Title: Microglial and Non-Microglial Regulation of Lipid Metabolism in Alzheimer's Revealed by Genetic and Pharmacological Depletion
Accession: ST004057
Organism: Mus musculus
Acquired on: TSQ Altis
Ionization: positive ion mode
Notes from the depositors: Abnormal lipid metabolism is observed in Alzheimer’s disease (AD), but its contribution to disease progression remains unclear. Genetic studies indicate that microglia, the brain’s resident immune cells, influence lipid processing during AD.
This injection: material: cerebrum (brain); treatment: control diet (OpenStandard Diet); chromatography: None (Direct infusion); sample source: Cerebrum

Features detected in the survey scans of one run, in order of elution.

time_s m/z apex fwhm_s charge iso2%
5 553.0 2.5e5 4 - -
5 551.0 2.2e5 6 - -
7 718.8 2.7e5 6 - -
7 567.0 2.4e5 7 - -
7 893.3 2.4e5 5 - -
7 510.8 1.8e5 4 - -
8 591.0 2.0e5 9 - -
8 939.2 1.9e5 9 - -
8 668.1 1.8e5 14 - -
9 523.8 2.4e5 12 - -
9 611.0 2.0e5 8 - -
10 627.7 2.8e5 18 - -
10 625.9 2.3e5 9 - -
10 713.9 2.2e5 8 - -
10 606.8 2.1e5 11 - -
10 522.6 2.0e5 6 - -
10 584.8 1.9e5 12 - -
11 826.2 2.7e5 9 - -
11 878.8 2.6e5 10 - -
11 883.8 2.3e5 8 - -
11 569.0 2.0e5 46 - -
12 701.0 2.7e5 10 - -
12 996.0 1.7e5 7 - -
13 904.2 2.7e5 17 - -
13 968.1 2.3e5 15 - -
13 994.2 1.8e5 9 - -
13 921.2 1.8e5 12 - -
14 988.3 2.2e5 8 - -
14 951.2 2.1e5 13 - -
14 642.4 2.0e5 19 - -
14 588.3 1.9e5 32 - -
15 934.0 2.2e5 13 - -
15 522.2 1.8e5 11 - -
15 567.9 1.8e5 12 - -
16 884.0 2.5e5 18 - -
16 998.1 2.4e5 15 - -
16 978.0 2.3e5 21 - -
16 959.3 2.2e5 9 - -
16 930.2 2.0e5 9 - -
17 553.3 2.7e5 45 - -
17 570.9 2.4e5 39 - -
17 997.2 2.2e5 17 - -
17 587.1 2.1e5 9 - -
18 966.5 2.8e5 7 - -
18 661.8 2.8e5 19 - -
18 858.3 2.8e5 8 - -
18 975.3 2.7e5 14 - -
18 566.1 2.5e5 7 - -
19 937.7 2.8e5 302 - -
19 859.4 2.7e5 19 - -
19 927.6 2.5e5 29 - -
19 917.4 2.4e5 24 - -
19 947.7 2.3e5 35 - -
19 554.7 2.0e5 9 - -
19 543.6 1.3e5 9 - -
20 943.6 2.8e5 15 - -
20 914.1 2.8e5 8 - -
20 984.1 2.4e5 12 - -
20 983.2 2.4e5 7 - -
20 904.8 2.2e5 17 - -
21 924.2 2.7e5 7 - -
21 979.7 2.7e5 39 - -
21 903.3 2.4e5 16 - -
21 907.0 2.3e5 15 - -
21 996.1 2.3e5 14 - -
21 670.8 2.2e5 9 - -
21 636.7 1.9e5 14 - -
21 656.1 1.8e5 10 - -
21 562.4 1.7e5 40 - -
22 654.9 2.6e5 16 - -
22 928.7 2.6e5 36 - -
22 960.0 2.5e5 29 - -
22 949.5 2.4e5 32 - -
22 910.1 2.2e5 21 - -
22 987.8 2.1e5 17 - -
22 563.0 2.0e5 14 - -
23 891.3 2.5e5 6 - -
23 996.7 2.4e5 21 - -
23 991.9 2.3e5 29 - -
23 857.1 2.1e5 6 - -
23 576.9 1.9e5 20 - -
23 626.8 1.9e5 18 - -
24 882.0 2.6e5 11 - -
24 614.9 2.6e5 7 - -
24 634.0 2.5e5 17 - -
24 513.9 1.5e5 11 - -
25 998.6 2.7e5 31 - -
25 580.8 2.7e5 11 - -
25 932.0 2.7e5 13 - -
25 916.7 2.6e5 18 - -
25 896.9 2.6e5 5 - -
25 638.7 2.3e5 8 - -
25 606.4 1.9e5 39 - -
25 999.0 1.9e5 10 - -
26 728.7 2.8e5 26 - -
26 645.0 2.5e5 14 - -
26 876.3 2.4e5 12 - -
26 881.0 2.3e5 6 - -
26 923.9 2.3e5 9 - -
26 575.9 2.1e5 11 - -
